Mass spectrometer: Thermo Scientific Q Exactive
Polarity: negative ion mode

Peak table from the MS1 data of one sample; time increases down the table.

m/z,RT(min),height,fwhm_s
150.056,12.26,4.8e4,25
166.026,12.26,4.7e4,10
110.025,12.26,4.4e4,14
205.867,12.26,4.4e4,7
127.076,12.26,4.1e4,27
128.004,12.26,4.0e4,24
158.126,12.26,3.9e4,60
227.086,12.29,3.9e5,59
244.113,12.29,3.4e5,21
298.099,12.29,1.2e5,8
322.144,12.29,1.1e5,8
168.041,12.29,8.1e4,23
134.036,12.29,7.5e4,35
74.015,12.29,7.1e4,26
207.058,12.29,7.0e4,20
331.097,12.29,6.0e4,9
144.045,12.29,5.4e4,101
136.863,12.29,5.1e4,16
116.035,12.29,5.0e4,23
262.069,12.29,4.2e4,21
197.039,12.31,1.4e5,24
289.050,12.31,1.3e5,13
140.964,12.31,6.8e4,10
377.130,12.31,6.2e4,11
196.073,12.31,6.0e4,111
246.065,12.31,4.9e4,11
249.076,12.31,3.8e4,17
245.043,12.33,1.7e5,13
120.987,12.33,3.8e4,19
225.026,12.33,3.8e4,23
285.001,12.36,1.6e5,14
134.866,12.36,8.9e4,25
346.116,12.36,7.2e4,9
392.140,12.36,5.5e4,9
118.969,12.36,4.8e4,57
173.082,12.36,4.4e4,11
165.050,12.36,4.4e4,88
116.972,12.38,1.4e5,53
183.004,12.40,3.8e4,144
186.103,12.43,2.5e5,67
135.045,12.43,1.9e5,161
135.971,12.43,1.9e5,89
234.048,12.43,1.6e5,19
236.045,12.43,5.1e4,16
368.096,12.43,4.3e4,13
261.067,12.45,2.8e5,22
246.056,12.45,1.2e5,19
112.985,12.45,1.1e5,143
219.037,12.45,9.6e4,20
102.056,12.45,7.2e4,26
86.025,12.45,6.3e4,114
192.958,12.45,5.0e4,63
157.050,12.45,4.3e4,93
326.049,12.45,4.1e4,19
230.053,12.45,3.8e4,18
233.053,12.53,4.7e4,25
77.015,12.58,1.7e5,18
91.031,12.58,4.0e4,15
155.874,12.58,3.9e4,70
140.963,12.67,7.6e4,39
208.934,12.70,1.7e5,83
210.931,12.70,7.1e4,83
119.947,12.72,9.4e4,46
359.125,12.75,3.1e5,13
381.107,12.75,4.8e4,12
96.977,12.77,5.3e4,94
197.054,12.82,1.0e5,9
97.041,12.82,9.0e4,10
200.029,12.82,8.4e4,9
301.135,12.82,6.9e4,9
155.044,12.82,3.9e4,9
173.957,12.87,5.7e4,30
101.981,12.90,5.4e4,36
240.964,12.90,4.9e4,40
145.014,12.94,2.0e5,19
357.109,12.97,1.6e5,10
223.020,12.97,1.3e5,64
159.066,12.97,4.1e4,116
181.009,12.99,1.6e5,43
140.964,13.02,9.1e4,22
99.006,13.04,3.3e5,91
143.991,13.04,1.8e5,36
115.003,13.04,1.4e5,9
204.970,13.04,1.1e5,40
116.035,13.04,4.4e4,12
299.006,13.07,1.9e5,19
90.971,13.07,1.3e5,67
246.981,13.07,1.0e5,41
283.028,13.07,1.0e5,19
381.009,13.07,7.7e4,19
338.998,13.07,6.5e4,16
322.967,13.07,6.2e4,21
236.992,13.07,5.7e4,56
365.031,13.07,4.6e4,15
142.996,13.07,3.9e4,50
132.982,13.09,2.5e5,90
256.995,13.09,1.8e5,21
141.070,13.09,9.0e4,9
313.931,13.12,1.6e5,68
237.950,13.12,4.8e4,53
77.015,13.14,2.0e5,21
140.963,13.14,7.7e4,16
234.976,13.14,6.4e4,85
173.957,13.14,6.4e4,50
222.036,13.17,1.1e5,29
358.043,13.17,7.6e4,27
298.022,13.17,7.1e4,30
342.065,13.17,4.5e4,27
186.052,13.17,4.0e4,7
134.047,13.19,3.5e5,168
145.050,13.19,3.1e5,10
118.091,13.19,2.5e5,7
118.010,13.19,2.5e5,7
174.008,13.19,1.4e5,27
88.040,13.19,1.2e5,12
282.057,13.19,8.3e4,29
201.071,13.22,1.4e5,26
178.006,13.22,4.8e4,24
425.123,13.22,4.7e4,23
422.113,13.22,4.3e4,19
176.009,13.24,1.4e5,24
158.043,13.24,1.2e5,26
202.033,13.24,6.6e4,27
256.086,13.24,6.5e4,26
128.045,13.24,6.1e4,106
145.062,13.24,5.9e4,23
276.040,13.26,2.7e5,24
216.019,13.26,2.4e5,26
275.056,13.26,1.7e5,20
400.131,13.26,1.3e5,17
281.073,13.26,1.3e5,22
247.990,13.26,1.1e5,41
341.094,13.26,1.1e5,20
398.123,13.26,1.1e5,24
394.114,13.26,9.3e4,16
476.117,13.26,7.7e4,19
171.957,13.26,6.1e4,93
224.803,13.26,6.0e4,72
535.154,13.26,5.4e4,14
275.065,13.26,4.4e4,17
416.096,13.26,4.2e4,20
287.103,13.26,3.9e4,6
190.037,13.29,1.0e5,32
317.129,13.29,5.7e4,19
302.119,13.29,5.1e4,23
252.978,13.29,4.4e4,36
124.905,13.29,4.4e4,46
136.863,13.29,3.9e4,11
171.020,13.29,3.8e4,94
141.070,13.31,9.0e4,41
148.906,13.31,7.1e4,124
123.946,13.31,5.5e4,31
217.104,13.31,4.7e4,49
75.029,13.31,4.6e4,40
335.062,13.31,3.8e4,20
385.131,13.33,1.5e5,13
335.077,13.33,1.4e5,20
119.048,13.33,1.3e5,23
162.068,13.33,1.3e5,9
303.131,13.33,1.2e5,19
338.004,13.33,1.1e5,14
350.122,13.33,1.0e5,13
220.996,13.33,9.9e4,71
214.039,13.33,8.7e4,23
237.109,13.33,8.2e4,17
171.066,13.33,7.8e4,41
248.973,13.33,7.6e4,150
96.009,13.33,4.0e4,148
427.163,13.33,3.8e4,7
147.946,13.36,3.5e5,111
305.079,13.36,2.3e5,13
92.975,13.36,2.2e5,101
212.834,13.36,1.8e5,27
149.944,13.36,1.7e5,70
217.836,13.36,1.5e5,90
260.094,13.36,1.2e5,20
249.016,13.36,1.2e5,13
285.120,13.36,1.1e5,9
260.062,13.36,9.9e4,26
376.110,13.36,9.9e4,20
221.030,13.36,8.4e4,33
369.993,13.36,7.3e4,24
316.052,13.36,7.1e4,23
305.138,13.36,5.9e4,22
131.071,13.36,5.2e4,111
441.193,13.36,5.0e4,10
349.119,13.36,5.0e4,9
357.059,13.36,4.8e4,24
196.061,13.36,4.6e4,23
293.028,13.36,4.5e4,30
175.995,13.36,4.4e4,72
446.119,13.36,4.0e4,10
203.023,13.38,2.6e5,44
214.833,13.38,1.6e5,27
246.041,13.38,1.4e5,16
293.015,13.38,1.4e5,23
250.981,13.38,1.1e5,43
319.099,13.38,9.8e4,22
417.080,13.38,9.1e4,24
165.019,13.38,8.5e4,41
200.041,13.38,7.4e4,27
356.171,13.38,6.2e4,44
99.009,13.38,5.8e4,102
126.859,13.38,4.0e4,102
161.045,13.38,3.8e4,17
232.924,13.41,8.0e4,61
100.004,13.41,5.6e4,109
162.019,13.41,3.8e4,131
202.029,13.43,1.1e5,75
118.091,13.45,3.9e5,14
215.837,13.45,3.5e5,87
118.010,13.45,3.2e5,13
122.033,13.45,1.6e5,155
182.009,13.45,5.6e4,10
129.019,13.45,3.8e4,60
196.994,13.48,3.4e5,79
154.947,13.48,3.2e5,81
195.088,13.48,3.0e5,7
160.025,13.48,1.3e5,9
203.869,13.48,1.2e5,29
232.979,13.48,1.2e5,81
205.867,13.48,8.3e4,60
199.055,13.48,4.4e4,14
77.015,13.50,2.3e5,38
147.030,13.50,4.8e4,21
216.035,13.50,4.4e4,11
118.010,13.53,1.9e5,10
116.035,13.53,7.0e4,66
156.028,13.53,5.4e4,16
230.039,13.53,4.8e4,9
334.177,13.55,1.5e5,11
127.051,13.55,1.1e5,11
286.102,13.55,8.3e4,10
74.004,13.55,7.2e4,16
227.065,13.55,6.6e4,11
232.014,13.55,5.1e4,14
103.957,13.57,8.6e4,90
272.108,13.60,3.3e5,10
128.035,13.60,2.6e5,11
102.056,13.60,1.8e5,11
242.097,13.60,1.5e5,18
279.000,13.60,9.0e4,41
168.027,13.60,6.7e4,7
472.207,13.60,4.3e4,18
245.075,13.62,3.8e5,16
111.020,13.62,1.8e5,108
173.986,13.62,1.3e5,20
155.976,13.62,8.9e4,20
136.892,13.62,7.4e4,10
127.040,13.62,4.1e4,141
320.047,13.64,3.3e5,41
290.119,13.64,2.3e5,14
217.976,13.64,1.9e5,21
285.001,13.64,1.3e5,20
100.933,13.64,1.3e5,18
284.919,13.64,1.0e5,18
94.972,13.64,8.3e4,96
267.057,13.64,3.9e4,13
189.013,13.67,2.7e5,14
462.114,13.67,1.1e5,9
161.994,13.67,4.8e4,14
261.040,13.67,4.2e4,13
203.960,13.69,1.3e5,14
194.818,13.69,1.3e5,16
237.956,13.69,7.4e4,18
113.926,13.69,6.6e4,18
389.126,13.69,5.9e4,17
105.032,13.69,4.7e4,14
321.061,13.69,4.5e4,14
316.116,13.72,1.7e5,7
116.968,13.72,1.6e5,20
194.992,13.72,1.3e5,21
355.978,13.72,7.7e4,30
238.950,13.72,6.8e4,21
144.028,13.72,5.7e4,17
208.020,13.72,5.7e4,14
237.953,13.74,3.9e5,20
186.038,13.74,3.1e5,16
231.060,13.74,3.0e5,13
202.003,13.74,1.2e5,16
156.998,13.74,8.8e4,103
159.023,13.74,4.5e4,38
243.953,13.74,4.3e4,13
314.930,13.76,3.9e5,18
203.023,13.76,2.4e5,31
202.026,13.76,2.2e5,71
104.069,13.76,1.5e5,16
234.958,13.76,1.4e5,18
262.024,13.76,1.3e5,16
214.048,13.76,1.1e5,7
458.191,13.76,7.5e4,13
415.141,13.76,7.5e4,17
159.992,13.76,7.2e4,14
356.977,13.76,6.6e4,17
471.084,13.76,6.3e4,9
97.931,13.76,5.4e4,21
186.026,13.76,5.1e4,13
344.027,13.76,4.9e4,14
247.024,13.76,4.5e4,10
284.006,13.76,4.4e4,14
268.041,13.76,4.3e4,14
132.923,13.79,1.9e5,30
143.071,13.79,1.1e5,150
100.926,13.79,9.9e4,27
290.893,13.79,7.7e4,13
246.047,13.79,5.0e4,14
196.902,13.81,3.2e5,18
273.883,13.81,2.9e5,18
196.904,13.81,1.8e5,17
223.984,13.81,1.8e5,6
350.860,13.81,1.2e5,17
176.895,13.81,1.1e5,18
134.845,13.81,9.2e4,23
193.911,13.81,9.1e4,91
270.888,13.81,8.7e4,26
122.025,13.81,6.5e4,103
177.903,13.81,5.9e4,21
118.927,13.83,3.3e5,20
88.988,13.83,2.9e5,13
85.999,13.83,1.3e5,107
138.890,13.83,6.2e4,26
343.934,13.83,4.9e4,4
299.970,13.83,4.4e4,10
116.043,13.83,4.1e4,108
132.900,13.86,3.6e5,24
178.963,13.86,1.8e5,10
118.942,13.86,1.7e5,10
198.883,13.86,1.5e5,7
178.844,13.86,7.2e4,8
227.830,13.86,6.3e4,7
171.910,13.86,4.8e4,11
337.917,13.86,4.8e4,7
181.878,13.86,4.6e4,6
180.890,13.86,4.5e4,6
456.808,13.86,4.5e4,7
434.813,13.86,3.9e4,6
257.845,13.88,3.6e5,6
143.915,13.88,3.6e5,10
330.841,13.88,3.1e5,7
314.877,13.88,2.4e5,7
198.881,13.88,2.4e5,7
276.842,13.88,2.2e5,6
175.937,13.88,2.1e5,7
254.894,13.88,2.1e5,6
254.949,13.88,2.1e5,10
292.895,13.88,1.6e5,8
116.888,13.88,1.6e5,24
176.917,13.88,1.4e5,6
180.882,13.88,1.3e5,6
274.862,13.88,1.3e5,7
156.926,13.88,1.2e5,7
218.905,13.88,1.2e5,10
236.883,13.88,1.1e5,6
178.950,13.88,1.1e5,10
176.933,13.88,9.7e4,7
314.864,13.88,8.4e4,7
450.791,13.88,7.9e4,7
98.924,13.88,6.7e4,7
412.844,13.88,5.9e4,6
232.874,13.88,5.2e4,6
470.896,13.88,5.0e4,6
434.825,13.88,4.9e4,6
332.837,13.88,4.8e4,6
112.999,13.88,4.6e4,91
336.858,13.90,2.1e5,8
157.087,13.90,9.5e4,128
316.827,13.90,4.5e4,7
98.987,13.90,3.8e4,7
118.927,13.93,3.2e5,9
217.854,13.93,2.5e5,10
451.116,13.93,2.0e5,10
116.888,13.93,1.7e5,23
320.827,13.93,1.4e5,9
318.826,13.93,1.0e5,7
314.829,13.93,1.0e5,6
118.932,13.93,9.7e4,26
238.891,13.93,9.3e4,11
348.902,13.93,8.6e4,4
336.878,13.93,8.2e4,7
88.004,13.93,8.1e4,147
322.829,13.93,7.3e4,6
319.828,13.93,6.1e4,6
350.172,13.93,5.1e4,10
276.931,13.93,4.4e4,10
282.961,13.93,4.2e4,7
187.905,13.93,3.8e4,14
314.930,13.95,3.3e5,6
237.952,13.95,3.0e5,7
218.942,13.95,2.8e5,7
161.913,13.95,2.4e5,14
232.883,13.95,2.0e5,6
274.879,13.95,1.8e5,6
196.904,13.95,1.8e5,6
133.014,13.95,1.8e5,13
166.014,13.95,1.8e5,33
234.958,13.95,1.0e5,7
122.024,13.95,7.9e4,14
116.921,13.95,7.9e4,7
316.890,13.95,7.7e4,13
117.056,13.95,7.0e4,146
